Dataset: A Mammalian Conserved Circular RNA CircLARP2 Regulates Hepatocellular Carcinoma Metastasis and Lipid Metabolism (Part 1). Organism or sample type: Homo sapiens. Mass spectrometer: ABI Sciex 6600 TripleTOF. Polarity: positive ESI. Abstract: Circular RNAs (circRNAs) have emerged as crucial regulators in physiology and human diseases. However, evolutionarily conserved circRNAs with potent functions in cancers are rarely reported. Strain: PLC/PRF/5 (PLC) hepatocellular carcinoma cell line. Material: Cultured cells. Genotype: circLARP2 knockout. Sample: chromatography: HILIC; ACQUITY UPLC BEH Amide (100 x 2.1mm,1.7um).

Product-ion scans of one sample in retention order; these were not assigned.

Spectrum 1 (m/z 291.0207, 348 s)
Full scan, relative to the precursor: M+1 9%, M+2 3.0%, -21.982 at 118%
98.9955(4) 124.9356(4) 137.0115(8) 144.0103(4) 198.9697(100)

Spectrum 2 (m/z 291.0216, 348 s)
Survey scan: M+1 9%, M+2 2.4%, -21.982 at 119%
198.9717(100) 291.0173(4)

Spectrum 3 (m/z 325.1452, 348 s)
112.0382(34) 125.0236(34) 152.0676(17) 183.0727(17) 184.0970(34) 198.9697(34) 208.1151(17) 235.1370(17) 254.1050(100)

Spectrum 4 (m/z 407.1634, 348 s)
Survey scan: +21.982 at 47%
151.0470(100) 173.0308(3) 195.0075(3) 256.9511(3) 306.0869(3) 389.1147(3)

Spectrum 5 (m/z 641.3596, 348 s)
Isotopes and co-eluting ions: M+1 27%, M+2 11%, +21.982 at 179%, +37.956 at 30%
164.0253(40) 173.0215(20) 173.0326(20) 180.0036(20) 200.0316(20) 257.1178(20) 283.1296(20) 283.1556(20) 291.0197(20) 305.0577(20) 311.1699(20) 314.0669(40) 326.1875(40) 354.1570(40) 354.1808(60) 425.2333(40) 453.2283(100) 453.2851(60) 500.1648(40) 524.2765(100) 524.2958(60) 623.3990(40)

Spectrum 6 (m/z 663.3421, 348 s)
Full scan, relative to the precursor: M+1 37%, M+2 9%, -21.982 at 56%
164.0217(2) 164.0307(2) 179.9961(2) 305.0773(2) 369.1291(2) 381.1176(2) 432.0645(2) 446.0977(2) 447.1014(2) 455.1270(2) 462.0693(2) 499.0404(2) 522.1519(2) 564.2854(3) 603.1016(2) 645.3133(2) 661.2492(2) 661.3106(2) 663.3503(100)

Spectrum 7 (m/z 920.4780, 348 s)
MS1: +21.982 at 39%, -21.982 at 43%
179.9979(1) 195.9643(1) 573.0953(1) 663.2960(1) 663.3394(2) 663.3720(1) 843.6367(1) 846.3898(1) 860.1159(1) 917.5880(2) 917.6135(1) 920.4763(100)

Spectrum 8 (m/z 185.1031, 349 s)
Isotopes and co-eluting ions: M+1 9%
56.0446(20) 57.0378(20) 57.0463(40) 68.0514(20) 72.0748(20) 83.0617(100) 84.0430(60) 87.0977(40) 98.9773(20) 98.9857(60) 111.0541(80) 112.0322(20) 112.0723(100) 113.0817(60) 122.0622(20) 125.0000(20) 125.0675(40) 125.0801(80) 167.0899(60)

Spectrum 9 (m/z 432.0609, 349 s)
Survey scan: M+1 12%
74.0615(3) 120.0046(7) 120.0646(9) 129.0671(3) 164.0360(19) 164.9299(3) 173.0289(3) 176.0437(3) 198.9736(63) 220.9444(3) 273.0000(3) 290.1237(3) 291.0195(100)

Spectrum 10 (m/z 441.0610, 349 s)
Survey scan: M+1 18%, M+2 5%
164.0235(4) 173.0233(100) 198.9736(26) 198.9855(4) 220.9590(11) 220.9653(4) 273.0023(4) 291.0099(28) 340.0049(4) 349.0109(7) 441.0573(11)

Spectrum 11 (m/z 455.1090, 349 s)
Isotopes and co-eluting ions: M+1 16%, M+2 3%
119.9969(2) 120.0030(2) 164.0289(17) 173.0307(100) 270.0454(3) 270.0616(2) 292.0273(2) 314.0692(22) 411.1014(2)

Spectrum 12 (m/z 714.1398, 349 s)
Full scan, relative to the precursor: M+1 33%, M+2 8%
164.0217(3) 173.0362(6) 291.0195(9) 291.0315(3) 305.0747(3) 305.0894(6) 340.0179(3) 430.7129(3) 432.0496(46) 432.0730(24) 446.1004(21) 446.1182(12) 459.0082(3) 481.0330(3) 481.0576(3) 503.0127(15) 503.0537(29) 529.0490(3) 565.1901(3) 573.1084(100) 573.1656(9) 714.1453(39)

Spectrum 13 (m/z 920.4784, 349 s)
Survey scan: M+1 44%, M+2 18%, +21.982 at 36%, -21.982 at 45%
573.1118(33) 917.5833(33) 917.6088(33) 917.6599(100)

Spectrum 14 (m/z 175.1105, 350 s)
70.0646(100) 83.0630(3) 112.0723(2)

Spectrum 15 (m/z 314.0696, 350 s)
62.9795(4) 119.9984(4) 164.0342(4) 173.0251(100)

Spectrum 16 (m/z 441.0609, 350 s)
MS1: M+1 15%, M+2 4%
129.0639(4) 164.0217(4) 164.9263(4) 173.0289(100) 196.0016(4) 198.9776(15) 220.9590(4) 276.9987(4) 278.0006(4) 291.0267(33) 313.0465(7) 322.0384(4) 348.9873(4) 349.0214(4) 397.0714(4)

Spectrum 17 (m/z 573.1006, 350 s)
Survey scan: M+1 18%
164.0271(11) 173.0362(5) 198.9776(8) 291.0172(60) 305.0674(7) 305.9589(3) 339.9946(5) 340.0153(31) 340.0386(5) 361.9957(23) 388.0480(3) 432.0613(100) 446.0915(3) 481.0515(7) 481.0730(3) 573.0950(35)

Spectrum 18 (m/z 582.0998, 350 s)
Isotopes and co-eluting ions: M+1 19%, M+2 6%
164.0253(7) 173.0325(75) 198.9617(7) 220.9569(7) 291.0172(93) 312.9968(7) 314.0642(27) 314.9664(7) 349.0083(20) 361.9743(7) 362.0117(14) 362.0251(7) 370.9860(14) 371.0022(20) 410.3524(7) 432.0613(20) 432.0847(7) 441.0543(100) 490.0403(14) 490.0558(14) 538.0986(14) 582.1019(75)

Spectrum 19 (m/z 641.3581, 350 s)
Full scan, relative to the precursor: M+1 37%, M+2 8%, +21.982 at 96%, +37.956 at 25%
164.0217(6) 171.1081(6) 173.0270(11) 285.1428(6) 354.1779(28) 425.2389(6) 425.2563(6) 446.0974(11) 453.2340(22) 455.1177(11) 473.2855(6) 496.2909(17) 524.2827(41) 524.3245(6) 623.3531(11) 641.3638(100)

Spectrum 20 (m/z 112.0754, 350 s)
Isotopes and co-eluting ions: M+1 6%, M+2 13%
95.0591(100)

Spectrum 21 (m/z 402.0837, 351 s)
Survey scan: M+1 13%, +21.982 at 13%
62.9784(4) 120.0031(14) 164.0253(100) 261.0419(6) 305.0600(4) 305.0797(4)

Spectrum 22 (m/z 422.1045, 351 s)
120.0046(20) 164.0253(100) 198.9597(20) 198.9835(60) 291.0004(20) 404.1902(20)

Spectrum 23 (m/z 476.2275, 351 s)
98.0581(5) 101.0699(10) 112.0813(5) 119.9969(5) 146.0630(5) 157.1062(5) 158.0888(5) 164.0217(20) 173.0252(10) 174.0470(5) 175.1165(20) 177.1025(5) 243.1422(5) 268.1391(5) 269.1295(10) 286.1308(10) 286.1546(20) 327.9383(5) 476.2310(100)

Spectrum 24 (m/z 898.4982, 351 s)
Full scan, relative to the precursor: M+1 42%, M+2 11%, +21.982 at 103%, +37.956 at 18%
180.0054(1) 453.2520(1) 522.2929(2) 540.2914(1) 593.3062(1) 611.3009(2) 611.3461(1) 641.3176(1) 641.3531(5) 682.3549(1) 692.3276(1) 692.3499(3) 692.3942(1) 710.3763(5) 740.4102(1) 763.4095(3) 781.4172(4) 781.4290(3) 781.4604(3) 880.4612(2) 880.4988(2) 898.5073(100)

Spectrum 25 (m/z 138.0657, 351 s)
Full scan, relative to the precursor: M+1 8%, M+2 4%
96.0549(100)

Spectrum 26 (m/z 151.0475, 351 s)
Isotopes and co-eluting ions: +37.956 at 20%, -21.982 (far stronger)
76.0373(100)

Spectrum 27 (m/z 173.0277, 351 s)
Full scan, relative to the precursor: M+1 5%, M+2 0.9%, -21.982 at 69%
70.0599(100) 82.0480(100)

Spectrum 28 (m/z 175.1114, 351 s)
60.0557(4) 70.0657(100)

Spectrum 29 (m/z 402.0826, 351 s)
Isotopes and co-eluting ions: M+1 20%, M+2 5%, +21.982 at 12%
120.0015(18) 164.0307(100) 250.0956(4) 261.0419(4) 305.0551(4)

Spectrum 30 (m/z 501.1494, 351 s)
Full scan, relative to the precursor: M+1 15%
164.0253(69) 173.0270(7) 219.0685(100) 260.1935(7) 261.0306(7) 305.0698(14) 305.0846(7) 360.1026(28) 360.1320(14)

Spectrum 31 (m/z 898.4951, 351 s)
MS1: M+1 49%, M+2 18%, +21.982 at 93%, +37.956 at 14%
164.0235(1) 326.1823(1) 356.1934(1) 446.0945(1) 473.2702(1) 593.3028(1) 611.3148(1) 611.3356(2) 621.3129(1) 621.3690(1) 641.3496(6) 692.3350(1) 692.3831(3) 710.3576(5) 710.3914(5) 763.4018(1) 763.4445(2) 781.3897(3) 781.4211(4) 781.5115(1) 895.6537(1) 898.4947(100)

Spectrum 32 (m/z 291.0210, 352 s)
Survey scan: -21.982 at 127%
198.9718(100)

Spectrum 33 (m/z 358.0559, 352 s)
62.9807(15) 120.0047(38) 164.0362(100) 261.0308(8) 313.2084(8)

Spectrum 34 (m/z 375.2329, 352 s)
70.0658(67) 86.0961(67) 143.0827(33) 157.1081(33) 215.1203(33) 225.1714(100) 228.1140(33) 242.1902(33) 242.2011(33) 253.1808(33) 270.1911(33) 288.1908(67) 288.2051(33) 316.1923(33) 358.2201(67)

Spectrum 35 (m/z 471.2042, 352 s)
123.0486(40) 128.9507(40) 143.0239(20) 164.0254(40) 169.1033(20) 173.0161(20) 173.0327(20) 179.9999(40) 189.0008(60) 189.0182(100) 211.1385(20) 243.0854(60) 250.0780(20) 268.1186(20) 268.1324(20) 304.9964(20) 311.1601(20) 313.0916(20) 314.0794(20) 326.1978(40) 351.1725(100) 358.1323(80)

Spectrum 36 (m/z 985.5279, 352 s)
639.3339(33) 692.3541(33) 791.4074(33) 799.4050(33) 799.4288(67) 809.3686(33) 809.4006(33) 809.4246(33) 809.4765(100) 866.1313(33) 896.4663(33) 896.5042(33) 949.5009(33) 967.4681(33) 982.4565(33)

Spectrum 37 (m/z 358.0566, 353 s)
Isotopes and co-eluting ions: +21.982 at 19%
62.9817(3) 119.9969(44) 129.0591(3) 164.0270(100) 173.0196(3) 173.0307(3) 184.0721(3)

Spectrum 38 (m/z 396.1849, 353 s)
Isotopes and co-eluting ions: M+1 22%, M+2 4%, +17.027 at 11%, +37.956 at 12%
119.9969(10) 173.0381(20) 189.0103(20) 211.1117(10) 232.9806(10) 236.0924(20) 250.9874(10) 254.1161(30) 279.1334(10) 279.1475(20) 293.1594(10) 307.1227(10) 308.0172(10) 321.1438(10) 321.1715(10) 325.1476(100) 325.1830(20) 339.1607(20)

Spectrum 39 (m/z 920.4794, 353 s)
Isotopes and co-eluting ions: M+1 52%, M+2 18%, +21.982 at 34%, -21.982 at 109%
860.2761(2) 917.5577(2) 917.6343(5) 920.4928(100)

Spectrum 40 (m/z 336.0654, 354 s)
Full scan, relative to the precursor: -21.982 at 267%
62.9795(50) 104.9922(50) 195.0074(100) 318.0638(50)

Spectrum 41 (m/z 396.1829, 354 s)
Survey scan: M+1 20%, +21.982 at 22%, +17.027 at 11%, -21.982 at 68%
113.9861(6) 119.9969(12) 141.9803(6) 143.0859(6) 152.0294(6) 157.9616(6) 169.0592(12) 173.0270(12) 173.0325(6) 189.0064(12) 189.0161(6) 254.1071(19) 277.0057(12) 277.1718(19) 279.1452(6) 283.1010(12) 322.1266(12) 324.1475(12) 325.1526(39) 325.1729(12) 339.1633(25) 396.1842(100)

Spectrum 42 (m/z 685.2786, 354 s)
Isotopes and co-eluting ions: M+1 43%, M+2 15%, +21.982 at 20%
164.0216(7) 263.1462(7) 305.0673(3) 306.0818(3) 321.0431(3) 387.0714(3) 430.0773(3) 446.1004(7) 447.1190(7) 462.0781(3) 544.1558(3) 544.1918(7) 553.3661(3) 588.1591(3) 598.2315(7) 598.2624(7) 607.2772(10) 607.3119(13) 641.3033(13) 683.1442(3) 685.2798(100)

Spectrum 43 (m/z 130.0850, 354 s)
44.0439(7) 56.0541(20) 57.0548(27) 67.0375(13) 70.0670(13) 83.0630(13) 84.0663(100)

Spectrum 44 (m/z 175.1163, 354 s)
60.0568(10) 70.0646(100) 112.0769(2) 116.0720(3)

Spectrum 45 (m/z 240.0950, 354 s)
169.0612(100)

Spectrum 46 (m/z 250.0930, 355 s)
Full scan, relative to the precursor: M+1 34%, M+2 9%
70.0611(33) 97.0270(100) 136.0543(33)

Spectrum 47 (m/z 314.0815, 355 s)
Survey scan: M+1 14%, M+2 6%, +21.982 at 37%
120.0001(36) 173.0290(100) 296.0805(36) 314.0844(36)

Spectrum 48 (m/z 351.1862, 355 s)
60.0579(29) 68.0503(5) 70.0670(11) 84.0766(11) 87.0807(11) 112.0724(16) 128.0697(100) 130.0781(11) 140.0697(5) 142.0910(5) 144.1031(11) 146.0088(5) 172.0949(27) 189.1283(27) 189.1418(16) 196.1139(11) 214.1096(11) 231.1463(54) 231.1676(11) 256.1251(22) 315.1761(16) 351.1830(11)

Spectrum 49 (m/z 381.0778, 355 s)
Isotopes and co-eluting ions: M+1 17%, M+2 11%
261.0853(100) 262.0693(100) 263.0644(100) 324.1376(100)

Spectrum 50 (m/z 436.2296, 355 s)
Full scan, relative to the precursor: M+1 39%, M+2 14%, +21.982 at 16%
70.0646(33) 113.0758(33) 120.0801(33) 157.1010(33) 175.1129(67) 176.0476(33) 195.1116(33) 210.1412(33) 243.1577(33) 254.1566(33) 255.1613(33) 272.1209(33) 272.1418(67) 280.1276(33) 287.1326(67) 287.1493(100) 287.1802(33) 365.1792(67) 377.1857(67) 401.1901(67) 418.2383(67) 419.2016(67)

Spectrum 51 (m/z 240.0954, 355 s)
56.9593(50) 70.0670(100) 72.0809(50) 120.0755(50) 151.0436(50)

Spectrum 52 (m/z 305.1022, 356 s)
62.9851(8) 120.0032(41) 164.0272(100) 164.0560(3) 174.0175(5) 176.0514(3) 176.0663(6) 260.0895(3)

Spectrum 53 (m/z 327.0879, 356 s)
98.9872(7) 118.9909(7) 120.0093(7) 141.9838(100) 141.9905(21) 151.0988(7) 164.0254(7) 195.0743(7) 209.9599(7) 238.9948(14) 239.0035(7) 252.0552(7) 309.0715(7) 327.0892(14)

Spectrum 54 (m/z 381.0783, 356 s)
112.0308(50) 147.1078(50) 238.0660(50) 261.0830(50) 262.0626(50) 262.1013(50) 263.0690(50) 308.0842(50) 321.1819(50) 381.0766(100)

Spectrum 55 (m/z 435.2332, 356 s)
70.0634(24) 115.0870(8) 140.0748(8) 157.1134(24) 158.0925(8) 164.1010(16) 175.1259(24) 195.1155(8) 235.0294(8) 237.1389(8) 254.1589(16) 255.1366(16) 255.1546(8) 272.1674(16) 272.1836(8) 279.1290(8) 279.1431(8) 294.1012(16) 376.1876(16) 399.2280(16) 418.1982(16) 435.2397(100)

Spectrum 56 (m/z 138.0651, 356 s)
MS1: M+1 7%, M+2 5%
96.0551(100)

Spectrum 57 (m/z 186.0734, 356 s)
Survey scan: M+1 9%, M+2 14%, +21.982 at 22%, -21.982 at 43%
84.0432(50) 84.0780(50) 100.9881(50) 118.9940(100)

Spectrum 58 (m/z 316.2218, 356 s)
84.0754(33) 100.0723(100) 100.0821(33) 144.0965(33) 166.0510(33) 184.0686(33) 200.1332(67)

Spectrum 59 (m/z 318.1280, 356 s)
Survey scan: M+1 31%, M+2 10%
108.0495(33) 154.0601(100) 189.0144(67)

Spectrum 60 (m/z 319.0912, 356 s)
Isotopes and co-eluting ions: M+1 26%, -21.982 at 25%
110.0717(100) 155.0682(100)

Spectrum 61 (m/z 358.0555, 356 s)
70.0635(16) 119.9971(33) 120.0079(33) 164.0273(100) 227.1686(16)

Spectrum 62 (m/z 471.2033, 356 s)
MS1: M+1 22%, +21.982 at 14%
123.0549(21) 123.0612(21) 143.0307(14) 155.0419(7) 183.1394(7) 238.0791(14) 240.1303(7) 243.0834(14) 251.0992(7) 305.0089(14) 340.1013(7) 349.0273(7) 351.1543(35) 357.0192(7) 357.1599(7) 358.1219(100) 358.1326(63) 382.2023(7) 427.1572(7) 453.2138(7) 454.1476(7) 454.1746(7)

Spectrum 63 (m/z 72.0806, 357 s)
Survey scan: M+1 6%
42.0334(20) 72.0796(100)
